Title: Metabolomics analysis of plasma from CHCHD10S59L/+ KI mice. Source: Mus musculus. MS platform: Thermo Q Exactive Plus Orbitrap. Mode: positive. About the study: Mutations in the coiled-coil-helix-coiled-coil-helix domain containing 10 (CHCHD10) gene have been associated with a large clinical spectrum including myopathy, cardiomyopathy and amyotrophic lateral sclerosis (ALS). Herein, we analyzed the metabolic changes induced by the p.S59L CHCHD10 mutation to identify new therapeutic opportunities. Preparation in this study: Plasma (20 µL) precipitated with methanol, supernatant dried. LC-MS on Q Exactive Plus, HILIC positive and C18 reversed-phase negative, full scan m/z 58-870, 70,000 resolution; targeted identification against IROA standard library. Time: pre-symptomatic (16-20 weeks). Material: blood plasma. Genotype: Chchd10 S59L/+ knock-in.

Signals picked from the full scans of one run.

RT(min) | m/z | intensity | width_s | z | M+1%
1.17 | 147.081 | 8.9e6 | 3 | 1 | 11
1.18 | 530.349 | 1.7e7 | 3 | 1 | 35
1.18 | 467.281 | 4.5e6 | 3 | 1 | 36
1.18 | 502.318 | 1.7e8 | 3 | 1 | 32
1.18 | 337.202 | 4.0e7 | 3 | 1 | 21
1.18 | 149.096 | 1.7e7 | 3 | 1 | 11
1.18 | 351.181 | 5.9e6 | 3 | 1 | 21
1.18 | 335.186 | 3.5e6 | 3 | 1 | 21
1.18 | 270.171 | 3.4e6 | 2 | 1 | 20
1.18 | 252.160 | 2.6e6 | 2 | - | -
1.18 | 353.197 | 1.8e7 | 3 | 1 | 20
1.18 | 303.233 | 3.6e6 | 3 | 1 | 20
1.19 | 501.286 | 5.6e6 | 4 | - | -
1.19 | 410.401 | 4.2e6 | 2 | 1 | 30
1.19 | 422.401 | 3.4e6 | 2 | 1 | 33
1.19 | 340.358 | 2.5e6 | 2 | 1 | 21
1.19 | 338.342 | 4.9e7 | 2 | 1 | 22
1.19 | 393.287 | 4.6e7 | 3 | 1 | 22
1.19 | 401.343 | 2.5e7 | 3 | 1 | 29
1.19 | 228.196 | 2.3e7 | 3 | 1 | 13
1.19 | 226.181 | 2.1e7 | 3 | 1 | 15
1.19 | 312.327 | 1.0e7 | 3 | 1 | 23
1.19 | 244.191 | 1.0e7 | 3 | 1 | 15
1.19 | 209.154 | 5.6e6 | 3 | 1 | 15
1.19 | 173.133 | 5.0e6 | 2 | - | -
1.19 | 107.086 | 4.0e6 | 1 | - | -
1.19 | 208.170 | 3.9e6 | 3 | - | -
1.19 | 175.148 | 3.0e6 | 3 | 1 | 17
1.19 | 117.070 | 2.8e6 | 6 | - | -
1.19 | 421.319 | 2.7e6 | 3 | 1 | 27
1.19 | 193.159 | 2.7e6 | 3 | - | -
1.20 | 67.055 | 3.9e6 | 1 | - | -
1.21 | 376.260 | 4.0e7 | 3 | 1 | 23
1.21 | 238.100 | 1.1e7 | 2 | 1 | 17
1.21 | 310.311 | 5.8e6 | 3 | 1 | 21
1.21 | 198.186 | 5.7e6 | 4 | - | -
1.21 | 191.143 | 3.6e6 | 3 | 1 | 15
1.21 | 163.148 | 3.5e6 | 4 | - | -
1.21 | 83.086 | 3.0e6 | 1 | - | -
1.21 | 284.295 | 1.3e8 | 3 | 1 | 20
1.21 | 137.096 | 1.1e7 | 1 | - | -
1.21 | 97.102 | 7.1e6 | 1 | - | -
1.22 | 200.165 | 1.0e7 | 3 | - | -
1.22 | 212.201 | 2.9e6 | 3 | - | -
1.22 | 563.553 | 3.0e7 | 2 | 1 | 40
1.22 | 171.102 | 2.8e7 | 3 | 1 | 11
1.22 | 117.070 | 1.5e7 | 2 | 1 | 11
1.22 | 110.105 | 1.5e7 | 1 | 1 | 5
1.22 | 105.070 | 9.1e6 | 6 | 1 | 14
1.22 | 198.149 | 6.7e6 | 3 | 1 | 16
1.22 | 83.086 | 5.3e6 | 1 | - | -
1.22 | 216.160 | 5.3e6 | 3 | - | -
1.22 | 565.569 | 5.1e6 | 3 | 1 | 33
1.22 | 226.217 | 3.2e6 | 3 | - | -
1.22 | 282.280 | 1.4e9 | 3 | 1 | 20
1.22 | 172.133 | 3.6e8 | 3 | 1 | 10
1.22 | 170.118 | 2.2e8 | 3 | 1 | 10
1.22 | 153.091 | 9.9e7 | 3 | 1 | 9
1.22 | 135.081 | 8.7e7 | 3 | - | -
1.22 | 125.097 | 5.1e7 | 3 | 1 | 9
1.22 | 107.086 | 3.7e7 | 3 | 1 | 10
1.22 | 265.253 | 3.7e7 | 3 | 1 | 18
1.22 | 182.154 | 1.3e7 | 3 | - | -
1.22 | 611.538 | 1.3e7 | 3 | 1 | 42
1.22 | 111.081 | 1.2e7 | 3 | 1 | 9
1.22 | 247.243 | 1.1e7 | 3 | 1 | 20
1.22 | 123.117 | 8.8e6 | 3 | 1 | 13
1.22 | 210.149 | 8.3e6 | 4 | - | -
1.22 | 537.537 | 8.1e6 | 3 | 1 | 40
1.22 | 114.092 | 7.5e6 | 3 | - | -
1.22 | 79.055 | 6.5e6 | 2 | - | -
1.22 | 165.128 | 5.4e6 | 4 | 1 | 18
1.22 | 149.133 | 3.6e6 | 7 | - | -
1.22 | 115.055 | 3.5e6 | 3 | - | -
1.22 | 561.537 | 3.2e6 | 3 | 1 | 38
1.22 | 184.170 | 2.9e6 | 4 | - | -
1.23 | 256.264 | 3.5e8 | 4 | 1 | 17
1.23 | 109.102 | 1.7e8 | 3 | 1 | 9
1.23 | 188.129 | 1.5e8 | 3 | 1 | 10
1.23 | 155.107 | 1.3e8 | 3 | 1 | 11
1.23 | 142.123 | 6.7e7 | 3 | 1 | 9
1.23 | 659.523 | 4.1e7 | 3 | 1 | 47
1.23 | 173.118 | 3.4e7 | 3 | 1 | 10
1.23 | 67.055 | 2.3e7 | 3 | 1 | 6
1.23 | 93.071 | 1.6e7 | 3 | 1 | 8
1.23 | 137.096 | 1.5e7 | 2 | 1 | 16
1.23 | 352.322 | 1.2e7 | 3 | 1 | 23
1.23 | 97.102 | 9.6e6 | 2 | 1 | 10
1.23 | 501.325 | 9.0e6 | 3 | - | -
1.23 | 91.055 | 8.8e6 | 6 | 1 | 7
1.23 | 415.213 | 6.2e6 | 2 | 1 | 22
1.23 | 193.123 | 4.9e6 | 3 | - | -
1.23 | 160.134 | 3.4e6 | 4 | - | -
1.23 | 388.198 | 2.7e6 | 3 | - | -
1.23 | 118.066 | 3.5e7 | 3 | 1 | 9
1.23 | 152.107 | 2.9e7 | 3 | 1 | 11
1.23 | 312.254 | 1.8e7 | 8 | 1 | 19
1.23 | 81.071 | 1.5e7 | 3 | 1 | 9
1.23 | 95.086 | 1.4e7 | 4 | - | -
1.23 | 83.086 | 5.2e6 | 1 | - | -
